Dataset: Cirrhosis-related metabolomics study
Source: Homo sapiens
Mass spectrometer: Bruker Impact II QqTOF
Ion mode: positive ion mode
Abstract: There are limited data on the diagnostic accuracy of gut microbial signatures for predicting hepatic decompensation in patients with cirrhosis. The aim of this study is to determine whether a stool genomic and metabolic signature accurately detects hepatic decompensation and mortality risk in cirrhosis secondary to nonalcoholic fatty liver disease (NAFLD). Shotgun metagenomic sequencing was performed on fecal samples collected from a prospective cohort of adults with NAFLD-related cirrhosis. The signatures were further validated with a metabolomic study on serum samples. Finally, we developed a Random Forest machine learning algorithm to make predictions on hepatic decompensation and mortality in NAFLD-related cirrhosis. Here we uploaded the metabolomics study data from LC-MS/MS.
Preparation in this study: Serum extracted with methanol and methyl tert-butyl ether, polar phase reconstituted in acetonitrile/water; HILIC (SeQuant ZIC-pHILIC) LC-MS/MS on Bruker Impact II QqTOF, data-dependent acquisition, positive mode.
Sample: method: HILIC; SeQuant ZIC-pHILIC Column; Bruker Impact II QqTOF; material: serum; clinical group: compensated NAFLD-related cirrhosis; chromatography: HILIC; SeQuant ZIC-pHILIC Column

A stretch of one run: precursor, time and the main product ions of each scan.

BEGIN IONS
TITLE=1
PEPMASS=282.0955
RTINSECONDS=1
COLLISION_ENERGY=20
73.0289 100
END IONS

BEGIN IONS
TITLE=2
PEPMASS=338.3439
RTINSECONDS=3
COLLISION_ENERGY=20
338.3447 100
END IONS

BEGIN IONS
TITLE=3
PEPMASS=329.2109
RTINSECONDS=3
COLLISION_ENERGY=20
91.0549 100
149.0234 40
END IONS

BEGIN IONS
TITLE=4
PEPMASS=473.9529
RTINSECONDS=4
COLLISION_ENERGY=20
473.9598 100
END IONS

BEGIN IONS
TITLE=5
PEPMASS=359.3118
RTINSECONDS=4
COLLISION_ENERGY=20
163.0748 100
END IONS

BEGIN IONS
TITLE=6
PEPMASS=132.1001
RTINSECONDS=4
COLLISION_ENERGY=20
86.0972 100
END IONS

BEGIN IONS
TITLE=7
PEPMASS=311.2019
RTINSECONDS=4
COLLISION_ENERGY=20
91.0548 100
311.1988 19
END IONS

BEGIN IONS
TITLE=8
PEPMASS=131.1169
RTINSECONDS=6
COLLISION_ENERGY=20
86.0974 100
END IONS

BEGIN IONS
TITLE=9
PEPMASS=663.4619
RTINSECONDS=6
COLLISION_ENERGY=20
663.4546 100
END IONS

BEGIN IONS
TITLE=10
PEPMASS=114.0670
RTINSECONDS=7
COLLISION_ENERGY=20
70.0653 83
114.0659 100
END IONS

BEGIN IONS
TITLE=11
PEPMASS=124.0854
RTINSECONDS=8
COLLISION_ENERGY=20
122.0965 100
END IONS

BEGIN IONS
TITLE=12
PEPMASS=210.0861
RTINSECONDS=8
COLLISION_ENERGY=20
150.0654 100
END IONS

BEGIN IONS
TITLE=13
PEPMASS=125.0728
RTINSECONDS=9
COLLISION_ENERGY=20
84.0453 96
125.0708 100
END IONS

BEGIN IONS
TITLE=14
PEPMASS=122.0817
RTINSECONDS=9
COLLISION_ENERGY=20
122.0967 100
END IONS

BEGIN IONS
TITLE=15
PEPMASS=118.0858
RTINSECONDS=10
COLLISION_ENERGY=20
72.0811 100
END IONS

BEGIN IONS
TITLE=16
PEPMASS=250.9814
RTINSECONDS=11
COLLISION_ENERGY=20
196.9648 75
223.9766 100
241.9883 99
END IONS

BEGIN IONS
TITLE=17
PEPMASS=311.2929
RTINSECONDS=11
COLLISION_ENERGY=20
91.0551 100
149.0232 38
END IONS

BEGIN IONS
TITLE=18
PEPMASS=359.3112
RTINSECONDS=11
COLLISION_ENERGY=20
163.0751 100
END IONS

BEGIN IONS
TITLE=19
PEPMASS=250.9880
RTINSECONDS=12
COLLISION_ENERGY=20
196.9665 61
223.9767 100
241.9879 78
250.9884 57
END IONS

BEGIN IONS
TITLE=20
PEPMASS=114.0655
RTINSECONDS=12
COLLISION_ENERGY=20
70.0663 68
114.0669 100
END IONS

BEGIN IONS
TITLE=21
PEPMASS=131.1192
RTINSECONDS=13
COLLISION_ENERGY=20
86.0971 100
END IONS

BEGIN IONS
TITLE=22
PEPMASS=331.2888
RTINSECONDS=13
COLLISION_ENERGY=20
91.0549 100
149.0236 45
END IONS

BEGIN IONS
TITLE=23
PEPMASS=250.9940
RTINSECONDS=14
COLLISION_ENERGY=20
196.9656 56
223.9770 100
241.9869 83
END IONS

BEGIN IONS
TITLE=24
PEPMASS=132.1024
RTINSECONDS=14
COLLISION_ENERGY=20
86.0970 100
END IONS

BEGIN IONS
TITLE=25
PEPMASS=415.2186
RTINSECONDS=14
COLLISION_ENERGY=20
119.0859 100
END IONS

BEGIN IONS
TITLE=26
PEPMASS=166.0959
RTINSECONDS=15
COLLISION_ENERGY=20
124.0865 100
END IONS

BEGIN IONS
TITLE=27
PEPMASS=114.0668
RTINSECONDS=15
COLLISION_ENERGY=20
70.0662 100
114.0663 75
END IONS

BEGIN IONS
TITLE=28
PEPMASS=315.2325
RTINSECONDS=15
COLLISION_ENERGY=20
91.0546 100
315.2328 34
END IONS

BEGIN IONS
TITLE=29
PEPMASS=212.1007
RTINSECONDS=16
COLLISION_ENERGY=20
212.0961 100
END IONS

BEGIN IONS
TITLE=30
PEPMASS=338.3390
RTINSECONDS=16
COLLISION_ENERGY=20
90.0552 60
338.3433 100
END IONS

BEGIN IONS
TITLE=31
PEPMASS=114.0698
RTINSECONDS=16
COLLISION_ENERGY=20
114.0674 100
END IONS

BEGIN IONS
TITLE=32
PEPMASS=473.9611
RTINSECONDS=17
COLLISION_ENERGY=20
464.9586 51
473.9579 100
END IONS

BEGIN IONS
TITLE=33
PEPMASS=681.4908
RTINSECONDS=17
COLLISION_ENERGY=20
607.3881 24
608.3995 11
663.4543 100
664.4559 50
665.4615 12
END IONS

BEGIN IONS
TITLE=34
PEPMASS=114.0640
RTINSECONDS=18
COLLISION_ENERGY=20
70.0657 100
114.0669 96
END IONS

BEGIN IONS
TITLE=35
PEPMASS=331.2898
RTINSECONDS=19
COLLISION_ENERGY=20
91.0549 100
END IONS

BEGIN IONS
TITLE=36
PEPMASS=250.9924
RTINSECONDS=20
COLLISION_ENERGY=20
196.9660 64
223.9760 97
241.9880 100
END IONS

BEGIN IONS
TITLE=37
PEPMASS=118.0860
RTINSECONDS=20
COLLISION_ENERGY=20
72.0813 100
END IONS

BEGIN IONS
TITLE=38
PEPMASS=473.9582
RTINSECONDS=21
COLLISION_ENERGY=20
473.9547 100
END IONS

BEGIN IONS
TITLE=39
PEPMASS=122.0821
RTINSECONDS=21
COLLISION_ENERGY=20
122.0965 100
END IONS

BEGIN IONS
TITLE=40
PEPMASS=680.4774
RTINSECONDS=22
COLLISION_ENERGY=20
607.3912 26
663.4530 100
664.4595 52
END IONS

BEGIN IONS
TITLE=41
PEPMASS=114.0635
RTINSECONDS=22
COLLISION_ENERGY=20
70.0656 79
114.0671 100
END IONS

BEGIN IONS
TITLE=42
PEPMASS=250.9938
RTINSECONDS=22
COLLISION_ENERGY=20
196.9649 54
223.9768 100
241.9886 93
END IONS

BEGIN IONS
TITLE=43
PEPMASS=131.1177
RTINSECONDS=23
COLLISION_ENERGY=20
86.0970 100
131.1189 30
END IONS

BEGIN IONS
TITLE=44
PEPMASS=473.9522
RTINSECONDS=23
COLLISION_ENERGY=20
473.9561 100
END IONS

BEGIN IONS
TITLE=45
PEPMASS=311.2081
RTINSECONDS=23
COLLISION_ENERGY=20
91.0543 100
149.0231 52
END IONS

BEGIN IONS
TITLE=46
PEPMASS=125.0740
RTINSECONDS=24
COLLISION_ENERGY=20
125.0718 100
END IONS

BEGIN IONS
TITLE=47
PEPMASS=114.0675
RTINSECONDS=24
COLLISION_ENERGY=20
70.0657 78
114.0667 100
END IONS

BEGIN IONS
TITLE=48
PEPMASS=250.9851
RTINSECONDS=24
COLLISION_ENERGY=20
196.9657 51
223.9762 100
241.9875 77
250.9891 48
END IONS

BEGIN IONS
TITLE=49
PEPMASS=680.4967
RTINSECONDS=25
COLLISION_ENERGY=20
607.3906 14
608.3947 9
663.4540 100
664.4589 29
665.4705 8
END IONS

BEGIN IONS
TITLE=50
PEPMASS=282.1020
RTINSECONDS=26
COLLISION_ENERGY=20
73.0288 85
282.1009 100
END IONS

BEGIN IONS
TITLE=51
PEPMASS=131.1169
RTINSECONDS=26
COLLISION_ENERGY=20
86.0971 100
89.0717 33
END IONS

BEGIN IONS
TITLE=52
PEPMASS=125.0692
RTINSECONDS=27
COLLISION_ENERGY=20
125.0700 100
END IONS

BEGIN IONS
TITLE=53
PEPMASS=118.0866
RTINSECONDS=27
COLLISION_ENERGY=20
72.0813 100
END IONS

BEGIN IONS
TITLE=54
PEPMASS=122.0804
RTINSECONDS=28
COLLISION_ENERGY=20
122.0965 100
END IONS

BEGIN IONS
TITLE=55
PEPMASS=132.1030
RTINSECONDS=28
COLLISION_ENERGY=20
86.0971 100
END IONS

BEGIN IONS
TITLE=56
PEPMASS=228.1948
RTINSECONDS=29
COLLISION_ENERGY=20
95.0861 100
END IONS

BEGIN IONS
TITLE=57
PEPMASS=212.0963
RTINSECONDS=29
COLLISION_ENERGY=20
212.0968 100
END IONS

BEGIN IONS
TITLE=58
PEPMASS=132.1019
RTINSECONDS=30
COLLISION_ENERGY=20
86.0969 100
END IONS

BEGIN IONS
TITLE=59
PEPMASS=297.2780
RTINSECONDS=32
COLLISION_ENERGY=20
87.0441 100
END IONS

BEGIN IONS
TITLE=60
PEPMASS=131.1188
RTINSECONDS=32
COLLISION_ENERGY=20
86.0967 100
END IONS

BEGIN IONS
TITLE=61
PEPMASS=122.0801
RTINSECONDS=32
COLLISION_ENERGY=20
122.0969 100
END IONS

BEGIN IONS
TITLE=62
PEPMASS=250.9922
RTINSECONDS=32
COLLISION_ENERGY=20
196.9661 55
223.9766 93
241.9873 100
END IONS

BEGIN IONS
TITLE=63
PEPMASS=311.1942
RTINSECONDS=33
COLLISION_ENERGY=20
91.0547 100
149.0237 19
END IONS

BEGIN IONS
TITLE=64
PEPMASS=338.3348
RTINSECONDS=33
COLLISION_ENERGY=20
90.0551 100
END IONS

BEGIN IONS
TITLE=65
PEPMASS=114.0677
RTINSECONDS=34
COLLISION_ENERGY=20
70.0650 61
114.0663 100
END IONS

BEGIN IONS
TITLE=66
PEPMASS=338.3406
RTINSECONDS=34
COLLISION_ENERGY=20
90.0550 70
338.3420 100
END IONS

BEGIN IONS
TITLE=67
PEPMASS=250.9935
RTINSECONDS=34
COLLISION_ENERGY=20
196.9658 67
223.9768 90
241.9877 100
END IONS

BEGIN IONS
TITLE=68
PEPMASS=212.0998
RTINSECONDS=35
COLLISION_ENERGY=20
212.0973 100
END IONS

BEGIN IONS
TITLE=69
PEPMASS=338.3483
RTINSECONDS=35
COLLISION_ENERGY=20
90.0552 100
END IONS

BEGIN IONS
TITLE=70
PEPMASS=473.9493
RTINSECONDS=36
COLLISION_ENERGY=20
473.9591 100
END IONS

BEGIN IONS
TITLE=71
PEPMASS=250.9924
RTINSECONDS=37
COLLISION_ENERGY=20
196.9653 81
223.9767 100
241.9877 88
250.9889 57
END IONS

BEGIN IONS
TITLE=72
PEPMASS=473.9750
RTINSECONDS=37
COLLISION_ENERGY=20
473.9604 100
END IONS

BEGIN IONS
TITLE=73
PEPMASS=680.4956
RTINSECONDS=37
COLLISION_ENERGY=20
607.3948 21
663.4540 100
664.4586 60
665.4636 9
END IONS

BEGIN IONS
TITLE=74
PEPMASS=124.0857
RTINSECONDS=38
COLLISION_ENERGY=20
84.0451 71
122.0959 100
END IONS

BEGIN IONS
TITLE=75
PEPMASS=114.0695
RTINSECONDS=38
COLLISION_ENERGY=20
70.0663 61
114.0668 100
END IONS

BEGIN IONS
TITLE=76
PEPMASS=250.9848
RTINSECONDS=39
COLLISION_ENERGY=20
196.9656 61
223.9757 100
241.9885 90
250.9873 54
END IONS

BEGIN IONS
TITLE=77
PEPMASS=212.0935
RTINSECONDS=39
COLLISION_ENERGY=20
212.0956 100
END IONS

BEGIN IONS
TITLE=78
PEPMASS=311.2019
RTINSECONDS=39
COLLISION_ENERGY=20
91.0546 100
149.0233 38
311.2029 31
END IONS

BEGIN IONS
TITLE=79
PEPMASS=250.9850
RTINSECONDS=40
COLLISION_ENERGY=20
196.9661 71
223.9763 81
241.9870 100
250.9863 58
END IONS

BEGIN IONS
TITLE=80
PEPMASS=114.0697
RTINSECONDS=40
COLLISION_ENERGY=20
70.0655 100
114.0668 93
END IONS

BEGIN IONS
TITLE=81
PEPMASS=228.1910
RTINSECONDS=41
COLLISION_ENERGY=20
67.0551 74
81.0707 67
95.0856 100
109.1022 88
END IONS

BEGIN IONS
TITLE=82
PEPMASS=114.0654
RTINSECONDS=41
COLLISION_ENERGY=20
70.0660 100
114.0669 73
END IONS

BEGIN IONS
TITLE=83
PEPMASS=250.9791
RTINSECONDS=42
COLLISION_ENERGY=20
196.9656 48
223.9763 100
241.9881 99
END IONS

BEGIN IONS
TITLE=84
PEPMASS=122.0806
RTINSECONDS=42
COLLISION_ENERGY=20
122.0966 100
END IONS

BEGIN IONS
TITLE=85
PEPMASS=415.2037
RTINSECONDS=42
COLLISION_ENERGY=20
119.0858 100
END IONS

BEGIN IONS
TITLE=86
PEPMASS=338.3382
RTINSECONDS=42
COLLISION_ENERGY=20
90.0565 100
END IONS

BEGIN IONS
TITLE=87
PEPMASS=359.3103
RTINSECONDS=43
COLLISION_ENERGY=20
163.0774 100
END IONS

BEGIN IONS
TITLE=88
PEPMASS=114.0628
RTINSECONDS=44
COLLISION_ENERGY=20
70.0652 100
END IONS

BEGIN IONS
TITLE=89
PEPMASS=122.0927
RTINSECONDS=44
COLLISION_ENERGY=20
122.0964 100
END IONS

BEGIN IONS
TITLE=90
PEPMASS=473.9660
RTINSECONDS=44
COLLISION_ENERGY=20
473.9589 100
END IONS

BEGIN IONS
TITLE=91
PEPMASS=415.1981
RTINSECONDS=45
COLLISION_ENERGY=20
119.0855 100
END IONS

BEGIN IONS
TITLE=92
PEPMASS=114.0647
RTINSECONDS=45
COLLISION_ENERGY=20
70.0662 100
114.0671 99
END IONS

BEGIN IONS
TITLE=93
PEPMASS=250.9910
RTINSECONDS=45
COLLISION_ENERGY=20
196.9658 67
223.9768 97
241.9888 100
250.9886 55
END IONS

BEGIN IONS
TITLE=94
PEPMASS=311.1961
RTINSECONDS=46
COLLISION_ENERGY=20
91.0544 100
149.0231 27
END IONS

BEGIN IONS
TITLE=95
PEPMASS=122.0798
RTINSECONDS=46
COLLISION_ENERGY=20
122.0973 100
END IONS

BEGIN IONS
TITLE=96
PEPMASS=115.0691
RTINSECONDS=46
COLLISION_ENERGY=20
70.0656 100
END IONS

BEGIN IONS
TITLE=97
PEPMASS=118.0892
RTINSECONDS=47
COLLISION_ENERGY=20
72.0814 100
END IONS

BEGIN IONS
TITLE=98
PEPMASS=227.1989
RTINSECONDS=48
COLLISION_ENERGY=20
95.0852 100
END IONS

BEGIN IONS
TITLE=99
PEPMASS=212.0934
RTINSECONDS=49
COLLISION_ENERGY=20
212.0947 100
END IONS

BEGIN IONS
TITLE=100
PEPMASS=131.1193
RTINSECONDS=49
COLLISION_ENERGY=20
86.0972 100
131.1198 34
END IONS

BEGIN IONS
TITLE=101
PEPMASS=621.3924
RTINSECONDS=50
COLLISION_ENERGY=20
621.3916 100
END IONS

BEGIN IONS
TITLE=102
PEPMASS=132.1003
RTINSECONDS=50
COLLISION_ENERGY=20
86.0972 100
END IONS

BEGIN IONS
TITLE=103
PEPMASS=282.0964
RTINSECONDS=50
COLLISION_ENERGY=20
73.0286 100
END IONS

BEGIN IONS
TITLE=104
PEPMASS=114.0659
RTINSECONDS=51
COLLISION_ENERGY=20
70.0657 62
114.0666 100
END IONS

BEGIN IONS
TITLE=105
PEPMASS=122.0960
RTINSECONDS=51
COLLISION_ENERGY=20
122.0968 100
END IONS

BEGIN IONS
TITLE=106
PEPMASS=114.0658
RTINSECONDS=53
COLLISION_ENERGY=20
70.0658 73
114.0666 100
END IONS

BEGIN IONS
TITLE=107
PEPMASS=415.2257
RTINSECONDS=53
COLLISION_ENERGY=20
119.0854 100
END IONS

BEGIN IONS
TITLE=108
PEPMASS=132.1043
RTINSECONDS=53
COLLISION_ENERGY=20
86.0972 100
END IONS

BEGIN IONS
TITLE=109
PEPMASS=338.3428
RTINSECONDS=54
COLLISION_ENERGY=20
338.3414 100
END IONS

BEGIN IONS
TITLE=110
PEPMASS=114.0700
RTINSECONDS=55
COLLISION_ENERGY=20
70.0657 77
114.0669 100
END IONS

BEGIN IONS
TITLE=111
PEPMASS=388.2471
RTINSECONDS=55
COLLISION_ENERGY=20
149.0236 100
END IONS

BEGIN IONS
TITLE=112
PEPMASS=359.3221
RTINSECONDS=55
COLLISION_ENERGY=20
163.0760 100
END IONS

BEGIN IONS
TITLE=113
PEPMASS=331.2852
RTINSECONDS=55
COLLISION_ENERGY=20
91.0544 100
149.0229 43
END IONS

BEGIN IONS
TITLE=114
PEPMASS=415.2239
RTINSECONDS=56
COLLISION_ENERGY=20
119.0860 100
END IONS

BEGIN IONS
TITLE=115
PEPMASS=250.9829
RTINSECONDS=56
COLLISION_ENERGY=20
196.9656 62
223.9766 100
241.9877 82
END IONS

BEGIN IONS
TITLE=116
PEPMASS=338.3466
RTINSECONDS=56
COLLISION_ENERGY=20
338.3443 100
END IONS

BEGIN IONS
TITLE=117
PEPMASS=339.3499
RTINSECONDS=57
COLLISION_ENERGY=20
338.3421 100
END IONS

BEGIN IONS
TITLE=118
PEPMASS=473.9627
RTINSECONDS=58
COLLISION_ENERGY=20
473.9590 100
END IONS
